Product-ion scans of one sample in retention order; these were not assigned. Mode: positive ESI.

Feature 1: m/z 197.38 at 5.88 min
127.41 <38> 136.43 <30> 137.53 <44> 151.38 <34> 154.36 <56> 164.51 <41> 169.12 <43> 169.28 <40> 178.07 <58> 179.34 <100>

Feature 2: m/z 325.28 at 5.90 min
271.07 <29> 286.96 <46> 288.97 <56> 289.86 <36> 301.82 <45> 306.14 <100> 307.11 <79> 308.24 <51> 309.17 <71> 317.42 <28>

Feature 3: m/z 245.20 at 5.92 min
113.45 <54> 189.20 <60> 199.28 <49> 203.14 <43> 203.95 <64> 222.13 <42> 226.27 <58> 227.10 <79> 228.18 <100> 229.11 <43>

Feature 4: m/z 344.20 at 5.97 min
213.32 <67> 227.26 <21> 284.22 <51> 285.24 <21> 297.20 <33> 307.07 <32> 311.28 <22> 325.09 <74> 326.10 <100> 327.16 <93>

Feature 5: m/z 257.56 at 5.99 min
193.01 <34> 199.08 <77> 228.18 <60> 229.27 <58> 238.10 <100> 238.51 <90> 239.10 <92> 239.32 <65> 241.19 <35> 249.01 <38>

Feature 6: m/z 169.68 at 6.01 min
109.65 <13> 123.47 <100> 123.85 <20> 125.44 <16> 127.47 <19> 133.49 <27> 150.26 <16> 151.26 <72> 151.54 <12> 152.34 <16>

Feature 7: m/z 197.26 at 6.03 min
110.20 <14> 136.36 <24> 153.46 <14> 155.18 <24> 157.28 <38> 158.12 <23> 169.35 <61> 178.30 <77> 179.23 <32> 180.26 <100>

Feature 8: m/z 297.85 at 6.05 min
136.37 <38> 164.32 <100> 164.55 <11> 165.23 <14> 263.12 <7> 273.86 <8> 278.10 <20> 279.26 <22> 280.21 <7> 281.04 <11>

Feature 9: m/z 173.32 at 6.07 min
115.34 <13> 127.31 <57> 128.43 <9> 129.31 <13> 132.31 <30> 143.30 <57> 150.19 <19> 154.30 <23> 155.33 <22> 156.36 <100>

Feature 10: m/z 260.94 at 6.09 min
147.48 <28> 219.08 <32> 224.14 <61> 232.20 <28> 233.18 <100> 241.18 <51> 242.22 <50> 243.22 <51> 244.06 <53> 245.14 <45>

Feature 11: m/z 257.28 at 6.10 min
141.48 <24> 198.85 <32> 203.30 <32> 228.28 <42> 229.13 <50> 238.18 <32> 239.04 <100> 239.31 <30> 240.14 <31> 241.15 <50>

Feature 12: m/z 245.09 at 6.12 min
181.21 <30> 187.18 <30> 199.39 <36> 217.22 <26> 224.01 <26> 225.26 <32> 226.18 <100> 227.10 <86> 227.35 <26> 229.20 <26>

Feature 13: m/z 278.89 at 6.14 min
147.39 <36> 231.31 <37> 238.13 <29> 243.06 <76> 244.12 <29> 255.63 <39> 259.12 <72> 260.17 <100> 261.23 <78> 261.99 <61>

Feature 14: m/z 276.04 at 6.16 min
231.26 <35> 232.02 <21> 233.88 <22> 236.86 <26> 256.03 <25> 257.17 <39> 257.72 <20> 258.21 <60> 259.20 <100> 259.39 <23>

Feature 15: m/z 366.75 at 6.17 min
262.15 <22> 331.14 <54> 332.06 <24> 334.75 <28> 345.14 <25> 347.03 <92> 348.23 <37> 349.09 <100> 350.02 <45> 354.13 <23>

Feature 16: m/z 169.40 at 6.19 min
112.56 <10> 123.56 <100> 123.78 <23> 127.48 <28> 129.39 <9> 133.51 <19> 144.38 <8> 150.33 <17> 151.39 <61> 152.19 <9>

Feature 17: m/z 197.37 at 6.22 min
137.34 <37> 146.13 <34> 152.35 <49> 160.02 <63> 168.15 <62> 169.30 <69> 173.08 <97> 178.27 <59> 179.28 <100> 181.31 <46>

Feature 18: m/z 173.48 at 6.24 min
115.34 <40> 127.32 <94> 127.61 <31> 132.29 <37> 143.22 <83> 143.42 <23> 145.69 <24> 150.21 <38> 155.35 <46> 156.42 <100>

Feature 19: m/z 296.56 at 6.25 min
136.39 <23> 164.31 <100> 164.69 <7> 165.40 <8> 182.26 <7> 198.23 <8> 277.17 <22> 278.18 <26> 279.10 <9> 281.01 <15>

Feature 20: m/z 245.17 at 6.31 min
181.23 <61> 187.21 <42> 199.26 <45> 203.10 <34> 217.14 <80> 226.03 <98> 227.03 <100> 228.12 <46> 229.07 <43> 236.26 <31>

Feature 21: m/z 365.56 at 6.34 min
249.89 <38> 322.97 <56> 328.10 <52> 329.16 <41> 330.20 <33> 331.01 <52> 334.12 <36> 347.17 <100> 348.05 <80> 349.29 <50>

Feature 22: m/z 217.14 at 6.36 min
174.30 <36> 175.30 <48> 177.32 <42> 189.13 <41> 196.38 <28> 198.20 <64> 199.13 <100> 199.40 <35> 201.15 <39> 214.13 <37>

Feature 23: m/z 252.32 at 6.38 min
136.37 <100> 155.48 <14> 215.15 <23> 217.20 <18> 224.20 <19> 227.98 <14> 233.22 <51> 234.30 <40> 236.16 <16> 237.15 <17>

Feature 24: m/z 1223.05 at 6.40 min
878.10 <9> 878.34 <2> 1040.12 <23> 1222.97 <100> 1223.24 <22>

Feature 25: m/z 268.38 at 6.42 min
136.37 <100> 136.67 <18> 152.34 <22> 153.29 <9> 231.14 <8> 249.19 <23> 250.15 <9> 251.17 <7> 253.15 <7> 258.13 <8>

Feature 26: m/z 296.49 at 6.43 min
136.40 <27> 164.34 <100> 165.36 <12> 237.20 <8> 249.25 <8> 259.07 <9> 277.05 <11> 278.18 <20> 279.16 <16> 281.07 <7>

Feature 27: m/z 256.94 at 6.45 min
127.13 <18> 197.29 <18> 212.24 <21> 223.21 <20> 229.23 <22> 237.17 <100> 238.07 <56> 239.21 <43> 240.10 <35> 240.96 <17>

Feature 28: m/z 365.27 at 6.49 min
203.26 <23> 325.00 <28> 328.11 <23> 330.08 <28> 331.19 <59> 346.17 <100> 347.15 <96> 348.14 <53> 349.04 <40> 356.24 <25>

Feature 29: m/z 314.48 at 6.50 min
227.36 <80> 249.99 <43> 254.23 <41> 263.13 <65> 273.00 <76> 276.94 <49> 295.13 <91> 296.14 <87> 298.10 <100> 314.26 <52>

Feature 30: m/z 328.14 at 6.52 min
213.30 <27> 287.85 <27> 292.17 <33> 299.64 <39> 300.21 <34> 304.84 <54> 308.80 <35> 310.18 <100> 311.08 <79> 312.05 <33>

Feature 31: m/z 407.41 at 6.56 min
245.03 <20> 291.88 <13> 323.20 <15> 347.10 <29> 348.98 <15> 362.21 <13> 378.13 <13> 388.11 <23> 389.12 <100> 390.01 <31>

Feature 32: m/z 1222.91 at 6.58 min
716.08 <3> 878.12 <8> 879.09 <2> 1040.13 <21> 1040.38 <1> 1041.14 <3> 1222.52 <100> 1222.91 <60> 1223.20 <24>

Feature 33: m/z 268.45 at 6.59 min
136.40 <100> 136.75 <16> 137.47 <12> 152.36 <17> 209.26 <9> 244.99 <7> 249.22 <15> 250.19 <11> 251.16 <8> 252.15 <7>

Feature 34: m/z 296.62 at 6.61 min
136.38 <21> 164.39 <100> 164.68 <14> 165.08 <17> 221.26 <13> 259.20 <15> 277.19 <20> 278.13 <41> 279.19 <34> 279.94 <17>

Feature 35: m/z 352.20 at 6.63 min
311.23 <4> 315.06 <5> 316.95 <5> 329.35 <100> 330.32 <33> 330.89 <5> 333.05 <5> 334.09 <7> 335.11 <12> 337.13 <5>

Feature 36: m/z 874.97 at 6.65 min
557.01 <51> 676.88 <58> 722.48 <53> 836.61 <69> 837.62 <48> 838.08 <79> 840.76 <100> 855.40 <66> 856.23 <49> 856.64 <45>

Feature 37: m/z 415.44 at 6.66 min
261.03 <41> 300.23 <37> 379.32 <30> 380.94 <33> 396.29 <88> 396.55 <23> 397.24 <100> 398.07 <41> 398.65 <34> 399.19 <37>

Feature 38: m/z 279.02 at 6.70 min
147.45 <100> 201.76 <41> 236.94 <35> 243.09 <60> 244.10 <25> 245.76 <35> 259.24 <34> 260.25 <28> 261.12 <65> 262.09 <32>

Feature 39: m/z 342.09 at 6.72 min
199.87 <40> 306.15 <61> 307.06 <51> 317.01 <38> 319.11 <54> 322.37 <33> 323.26 <45> 324.13 <100> 325.16 <38> 326.18 <35>

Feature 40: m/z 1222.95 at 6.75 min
716.04 <5> 878.15 <15> 1040.09 <35> 1040.33 <7> 1041.09 <4> 1222.93 <100> 1223.18 <46>

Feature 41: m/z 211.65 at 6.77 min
151.56 <28> 173.09 <55> 173.32 <28> 179.23 <23> 183.32 <92> 192.29 <68> 193.22 <100> 194.27 <53> 195.14 <33> 206.63 <29>

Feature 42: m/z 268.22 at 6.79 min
136.43 <100> 136.70 <22> 137.45 <11> 152.34 <19> 153.14 <7> 209.19 <14> 211.07 <9> 249.25 <16> 249.38 <8> 251.18 <24>

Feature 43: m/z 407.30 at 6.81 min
245.21 <11> 277.06 <11> 369.96 <18> 370.93 <20> 373.08 <11> 374.07 <10> 388.20 <14> 389.13 <100> 390.13 <27> 391.15 <26>

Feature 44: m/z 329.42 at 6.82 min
185.38 <32> 213.32 <33> 286.04 <21> 287.00 <19> 304.92 <27> 306.94 <25> 310.14 <100> 311.17 <41> 312.16 <31> 313.27 <27>

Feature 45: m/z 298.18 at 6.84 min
136.35 <100> 165.39 <40> 253.09 <30> 264.34 <43> 266.13 <37> 270.11 <25> 273.92 <53> 275.88 <22> 279.21 <74> 281.12 <90>

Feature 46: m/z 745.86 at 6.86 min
493.21 <43> 509.29 <57> 591.35 <44> 661.56 <70> 663.52 <62> 677.58 <100> 678.48 <62> 708.92 <45> 710.90 <41> 729.68 <82>

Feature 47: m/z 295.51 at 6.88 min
136.39 <14> 164.31 <100> 238.13 <12> 255.00 <15> 276.18 <63> 277.18 <41> 277.38 <14> 278.22 <35> 284.63 <21> 288.13 <17>

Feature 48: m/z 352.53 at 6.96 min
220.14 <7> 309.26 <6> 329.34 <100> 329.55 <12> 330.38 <23> 332.12 <6> 333.12 <8> 334.14 <17> 335.08 <10> 336.12 <10>

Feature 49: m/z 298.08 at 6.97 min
136.39 <100> 164.32 <16> 193.51 <16> 227.11 <24> 235.30 <15> 261.21 <24> 263.24 <27> 279.21 <48> 280.16 <22> 281.13 <49>

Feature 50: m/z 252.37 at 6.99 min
136.36 <100> 169.22 <23> 189.13 <19> 211.06 <23> 215.18 <26> 233.18 <65> 234.16 <31> 235.21 <49> 236.13 <25> 236.93 <33>

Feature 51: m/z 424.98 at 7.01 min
346.63 <38> 358.72 <37> 365.24 <100> 381.18 <35> 398.14 <34> 406.13 <86> 407.01 <45> 407.33 <40> 407.97 <49> 410.63 <42>

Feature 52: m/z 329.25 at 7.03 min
213.31 <16> 273.32 <18> 286.89 <28> 289.12 <27> 293.05 <17> 310.14 <100> 311.16 <38> 312.18 <18> 313.13 <19> 329.31 <20>

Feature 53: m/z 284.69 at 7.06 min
152.31 <100> 177.18 <19> 224.33 <18> 229.27 <17> 247.32 <36> 265.23 <73> 265.50 <20> 266.15 <21> 267.26 <19> 268.16 <17>

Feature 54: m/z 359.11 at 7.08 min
227.27 <36> 228.34 <25> 233.25 <21> 318.99 <23> 327.26 <21> 336.26 <20> 336.97 <29> 340.12 <43> 341.16 <32> 342.02 <100>

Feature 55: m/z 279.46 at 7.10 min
147.40 <58> 199.35 <31> 205.12 <35> 234.13 <32> 235.23 <34> 239.07 <62> 243.06 <73> 260.12 <45> 261.18 <100> 263.10 <40>

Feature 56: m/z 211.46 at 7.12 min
151.32 <20> 169.25 <23> 173.18 <100> 177.24 <23> 179.28 <19> 182.32 <15> 183.29 <63> 192.16 <17> 193.28 <32> 195.24 <14>

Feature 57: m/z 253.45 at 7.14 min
136.35 <100> 169.25 <15> 211.21 <16> 217.04 <15> 219.21 <28> 234.07 <31> 235.17 <26> 236.12 <17> 236.47 <18> 237.13 <50>

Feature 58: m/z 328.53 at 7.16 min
254.24 <27> 268.15 <46> 286.10 <43> 288.88 <42> 289.63 <29> 305.01 <32> 309.21 <43> 310.10 <100> 311.09 <42> 313.32 <35>

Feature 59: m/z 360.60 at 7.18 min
199.31 <15> 245.24 <15> 281.89 <17> 315.12 <20> 318.99 <16> 321.15 <15> 341.31 <19> 342.10 <100> 343.16 <35> 344.16 <38>

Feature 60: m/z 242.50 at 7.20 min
180.08 <5> 197.32 <15> 200.38 <5> 201.16 <5> 214.13 <5> 223.22 <49> 224.27 <6> 225.23 <100> 225.39 <18> 226.17 <14>

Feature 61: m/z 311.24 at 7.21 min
136.34 <44> 253.42 <64> 264.09 <55> 274.02 <35> 276.04 <48> 289.07 <69> 292.22 <68> 292.99 <100> 294.07 <31> 295.14 <73>

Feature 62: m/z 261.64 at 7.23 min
136.36 <68> 218.06 <28> 219.15 <47> 233.22 <100> 242.17 <63> 243.21 <69> 244.19 <35> 245.22 <67> 251.13 <37> 252.76 <35>

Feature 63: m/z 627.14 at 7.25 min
385.21 <92> 439.15 <100> 467.23 <76> 508.28 <84> 562.35 <45> 563.30 <44> 590.29 <60> 590.89 <49> 594.38 <41> 609.22 <79>

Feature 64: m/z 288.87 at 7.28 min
187.36 <20> 199.28 <21> 222.63 <36> 227.18 <29> 241.35 <27> 253.12 <23> 254.51 <22> 270.16 <41> 271.25 <100> 272.13 <55>

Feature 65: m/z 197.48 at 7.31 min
120.38 <45> 136.36 <45> 137.24 <70> 154.30 <56> 155.28 <56> 157.12 <71> 162.60 <86> 169.34 <100> 178.50 <48> 179.18 <99>

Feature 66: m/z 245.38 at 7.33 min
130.38 <37> 132.49 <45> 181.26 <37> 198.32 <49> 199.36 <63> 217.18 <68> 226.12 <100> 227.28 <69> 229.16 <57> 230.07 <55>

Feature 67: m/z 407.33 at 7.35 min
245.16 <12> 347.14 <22> 359.90 <13> 369.38 <14> 372.02 <21> 384.73 <13> 388.30 <13> 389.12 <100> 390.28 <20> 391.10 <36>

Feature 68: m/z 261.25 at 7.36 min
136.38 <23> 203.13 <20> 217.01 <27> 233.17 <100> 238.01 <22> 242.11 <64> 243.18 <87> 244.17 <27> 245.15 <78> 246.14 <29>

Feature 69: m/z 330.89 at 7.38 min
186.39 <25> 273.23 <23> 277.88 <31> 289.00 <36> 302.04 <21> 311.14 <54> 312.24 <29> 313.25 <99> 313.51 <39> 314.11 <100>

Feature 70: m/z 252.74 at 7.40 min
136.40 <100> 208.25 <44> 211.48 <25> 212.07 <26> 213.70 <19> 216.01 <22> 233.09 <54> 235.23 <33> 235.97 <27> 237.15 <48>

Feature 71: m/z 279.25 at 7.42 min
147.37 <70> 197.24 <24> 217.37 <24> 237.07 <63> 238.90 <23> 243.15 <78> 261.12 <100> 261.42 <26> 262.08 <23> 262.99 <26>

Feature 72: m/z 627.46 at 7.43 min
423.23 <24> 439.25 <100> 467.29 <46> 554.48 <21> 564.36 <32> 589.89 <21> 591.09 <54> 608.27 <25> 609.36 <54> 610.26 <24>

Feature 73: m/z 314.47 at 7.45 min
199.34 <46> 228.26 <44> 255.03 <70> 272.00 <49> 295.19 <67> 296.22 <100> 297.10 <66> 297.32 <51> 298.16 <81> 304.42 <40>

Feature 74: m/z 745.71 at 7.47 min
494.28 <60> 506.06 <75> 592.42 <76> 661.52 <72> 663.61 <75> 677.57 <94> 678.53 <64> 707.81 <100> 709.62 <68> 729.76 <53>

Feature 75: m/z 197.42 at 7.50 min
124.53 <23> 127.61 <46> 155.26 <50> 157.32 <34> 161.31 <36> 169.36 <97> 170.54 <25> 178.21 <51> 179.34 <100> 180.20 <24>

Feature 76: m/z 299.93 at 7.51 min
136.39 <66> 179.26 <38> 259.06 <60> 263.01 <35> 281.20 <96> 281.40 <31> 282.12 <69> 283.17 <100> 284.06 <40> 290.06 <34>

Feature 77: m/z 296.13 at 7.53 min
164.32 <97> 164.59 <28> 229.25 <17> 251.27 <18> 259.17 <41> 269.27 <19> 277.13 <54> 278.08 <51> 278.30 <18> 279.21 <100>

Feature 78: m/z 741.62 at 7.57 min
286.01 <35> 299.03 <74> 345.11 <30> 359.03 <49> 429.00 <39> 503.14 <100> 625.63 <33> 703.61 <32> 704.07 <45> 705.15 <27>

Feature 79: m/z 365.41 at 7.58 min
328.03 <49> 329.04 <39> 331.10 <34> 343.94 <49> 346.06 <39> 347.12 <100> 348.16 <58> 349.08 <47> 349.63 <30> 353.26 <30>

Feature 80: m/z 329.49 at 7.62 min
185.36 <47> 213.34 <41> 286.11 <30> 305.04 <48> 305.91 <26> 310.11 <74> 311.15 <58> 312.16 <57> 313.15 <100> 329.16 <24>

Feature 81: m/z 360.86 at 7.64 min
157.38 <19> 186.38 <22> 227.23 <21> 315.13 <28> 320.78 <21> 326.00 <46> 341.27 <46> 342.14 <100> 343.13 <51> 344.07 <50>

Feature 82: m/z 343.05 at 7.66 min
213.27 <38> 227.26 <62> 294.08 <26> 306.05 <35> 318.83 <34> 319.18 <27> 324.01 <55> 325.11 <100> 326.12 <23> 327.00 <26>

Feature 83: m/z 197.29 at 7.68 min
113.39 <26> 154.17 <28> 155.28 <30> 160.38 <33> 163.88 <32> 169.36 <100> 171.26 <47> 179.22 <70> 179.52 <35> 180.34 <43>

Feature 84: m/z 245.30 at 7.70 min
181.21 <35> 199.31 <56> 216.14 <33> 217.21 <43> 226.19 <75> 227.23 <100> 228.13 <44> 229.10 <44> 236.59 <59> 238.13 <36>

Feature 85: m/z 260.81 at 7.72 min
127.49 <30> 132.53 <38> 183.38 <35> 216.14 <47> 219.98 <48> 233.17 <88> 241.19 <100> 242.16 <37> 243.29 <54> 245.23 <75>

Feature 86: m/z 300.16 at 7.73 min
136.36 <43> 255.16 <100> 258.99 <43> 264.24 <50> 272.28 <37> 275.13 <46> 276.91 <44> 281.23 <62> 282.19 <63> 284.13 <37>

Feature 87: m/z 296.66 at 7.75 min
136.39 <38> 164.39 <100> 164.67 <25> 182.11 <26> 260.89 <31> 277.14 <54> 277.98 <84> 279.15 <65> 279.40 <32> 281.01 <33>

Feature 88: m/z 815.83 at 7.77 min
271.88 <7> 355.08 <100> 356.09 <16> 429.01 <7> 429.96 <7> 431.13 <12> 771.01 <7> 779.13 <8> 780.26 <8> 801.01 <7>

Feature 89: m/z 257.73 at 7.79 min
132.63 <34> 197.15 <42> 215.21 <28> 229.30 <35> 236.88 <27> 238.16 <98> 239.15 <100> 241.05 <64> 247.63 <60> 248.66 <41>

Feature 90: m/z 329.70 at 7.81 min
185.37 <25> 213.25 <48> 283.10 <21> 291.90 <17> 301.03 <16> 310.16 <67> 311.15 <24> 312.19 <33> 313.20 <100> 313.44 <15>

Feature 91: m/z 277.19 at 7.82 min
231.93 <26> 233.05 <22> 236.13 <23> 237.05 <29> 243.12 <41> 249.30 <30> 258.04 <24> 259.25 <100> 260.11 <47> 261.10 <37>

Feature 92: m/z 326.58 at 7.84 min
218.76 <60> 251.17 <37> 285.37 <40> 285.91 <57> 299.16 <39> 306.13 <37> 307.07 <100> 307.95 <62> 309.13 <86> 310.20 <79>

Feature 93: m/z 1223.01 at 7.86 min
716.01 <4> 878.07 <12> 1040.10 <35> 1222.95 <100> 1223.20 <28>

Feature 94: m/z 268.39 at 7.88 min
136.42 <100> 152.37 <16> 211.26 <13> 233.27 <7> 249.32 <13> 249.54 <7> 250.06 <8> 251.23 <16> 251.58 <7> 260.63 <7>

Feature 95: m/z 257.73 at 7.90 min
178.13 <13> 197.13 <19> 213.20 <14> 217.21 <15> 229.20 <16> 238.16 <47> 239.16 <100> 240.17 <32> 241.19 <62> 242.00 <13>

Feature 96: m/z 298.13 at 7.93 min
136.44 <64> 136.71 <23> 165.37 <31> 251.19 <33> 252.64 <20> 279.22 <64> 279.40 <37> 280.23 <100> 281.11 <38> 281.33 <30>

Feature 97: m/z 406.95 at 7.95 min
245.17 <34> 263.12 <22> 325.82 <20> 343.95 <24> 346.07 <20> 347.09 <19> 370.20 <42> 388.12 <31> 389.13 <100> 390.24 <50>

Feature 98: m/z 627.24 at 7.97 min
385.15 <49> 439.13 <100> 467.28 <42> 510.37 <36> 569.31 <28> 574.31 <27> 588.93 <42> 590.11 <30> 607.34 <46> 609.31 <32>

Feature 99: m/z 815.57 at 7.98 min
299.12 <23> 355.07 <100> 359.00 <19> 429.13 <13> 646.88 <10> 754.63 <14> 777.81 <18> 778.63 <11> 788.38 <20> 795.38 <15>

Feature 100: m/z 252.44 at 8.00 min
136.37 <100> 136.59 <16> 175.18 <19> 187.76 <17> 195.18 <24> 215.00 <19> 233.19 <25> 233.99 <26> 235.05 <27> 237.18 <22>

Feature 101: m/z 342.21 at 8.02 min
227.25 <59> 285.15 <54> 302.96 <62> 304.91 <82> 306.16 <73> 320.04 <57> 323.13 <91> 324.12 <85> 325.19 <100> 326.08 <44>

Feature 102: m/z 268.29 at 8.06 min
136.37 <100> 136.67 <10> 143.17 <8> 152.34 <11> 211.27 <9> 222.16 <9> 249.28 <16> 250.12 <21> 251.23 <9> 252.06 <8>

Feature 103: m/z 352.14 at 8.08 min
220.21 <4> 313.07 <3> 328.03 <5> 329.36 <100> 329.65 <13> 330.35 <21> 331.92 <5> 334.00 <4> 335.11 <10> 336.28 <5>

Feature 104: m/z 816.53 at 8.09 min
269.07 <19> 299.06 <12> 355.07 <100> 355.26 <18> 356.01 <39> 357.08 <18> 430.12 <12> 502.98 <18> 778.80 <16> 781.15 <13>

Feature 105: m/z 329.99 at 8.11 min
185.38 <51> 199.25 <22> 213.23 <59> 267.10 <23> 299.11 <32> 300.14 <21> 310.21 <80> 311.17 <26> 311.98 <58> 313.29 <100>

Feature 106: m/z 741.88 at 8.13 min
299.07 <82> 300.07 <24> 429.09 <47> 503.13 <100> 680.51 <33> 703.86 <31> 704.94 <32> 705.96 <38> 707.91 <33> 731.38 <28>

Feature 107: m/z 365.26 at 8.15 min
116.01 <32> 318.13 <35> 324.92 <46> 330.81 <31> 346.12 <56> 347.04 <100> 347.97 <50> 348.23 <35> 349.32 <31> 349.53 <44>

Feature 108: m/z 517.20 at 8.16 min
299.22 <47> 308.04 <38> 373.63 <33> 481.06 <54> 482.23 <43> 482.96 <77> 498.20 <61> 499.24 <67> 500.28 <59> 508.76 <100>

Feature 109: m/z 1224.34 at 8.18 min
878.07 <5> 1040.14 <9> 1041.13 <3> 1222.14 <100> 1222.45 <47>

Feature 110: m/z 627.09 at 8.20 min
385.15 <86> 439.20 <100> 449.05 <35> 467.28 <50> 468.36 <33> 495.76 <37> 589.90 <62> 591.17 <68> 609.29 <91> 610.14 <33>

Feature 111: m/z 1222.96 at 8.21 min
878.12 <13> 879.05 <2> 1040.15 <30> 1040.40 <4> 1041.16 <6> 1222.92 <100> 1223.19 <36>

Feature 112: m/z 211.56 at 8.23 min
155.32 <29> 173.14 <54> 173.76 <28> 174.26 <30> 179.11 <26> 183.33 <42> 186.26 <31> 193.32 <100> 194.32 <64> 195.25 <29>

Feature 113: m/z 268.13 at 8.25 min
136.40 <100> 136.73 <13> 137.39 <10> 152.32 <13> 163.62 <10> 209.33 <12> 233.38 <14> 249.22 <15> 250.30 <19> 251.22 <10>

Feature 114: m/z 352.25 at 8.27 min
231.34 <5> 325.63 <7> 328.06 <4> 329.38 <100> 329.72 <6> 330.34 <25> 332.00 <5> 333.05 <9> 334.20 <11> 335.13 <5>

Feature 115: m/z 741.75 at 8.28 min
266.99 <26> 299.07 <100> 342.88 <30> 359.16 <43> 429.16 <22> 503.08 <58> 673.63 <24> 683.38 <27> 703.91 <50> 704.49 <23>

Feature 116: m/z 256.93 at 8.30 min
173.39 <12> 199.24 <16> 209.20 <13> 215.33 <14> 228.15 <14> 237.30 <100> 237.52 <14> 238.18 <19> 239.21 <28> 240.18 <16>

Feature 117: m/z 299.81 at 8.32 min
136.37 <58> 166.27 <25> 217.13 <33> 227.38 <21> 264.19 <18> 280.13 <63> 281.12 <90> 282.07 <21> 283.13 <100> 284.15 <41>

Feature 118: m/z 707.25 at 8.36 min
611.75 <62> 631.19 <51> 632.38 <44> 633.97 <52> 667.25 <57> 669.85 <100> 670.89 <50> 672.56 <55> 673.27 <79> 687.56 <51>

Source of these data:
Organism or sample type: Actinobacteria
MS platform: amaZon ETD
Preparation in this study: 1 L cultures in IPS-2 medium extracted with EtOAc or BuOH; 100 ug analysed by LC-MS/MS on amaZon ETD ion trap.
Sample: medium: IPS-2; extract: butanol; strain: CNT335; method: amaZon ETD ion trap
Title: actinomycete CNQ796, CNQ027, CNP993, CNP994, CNT335, CNX449, CNX657 extracts
Repository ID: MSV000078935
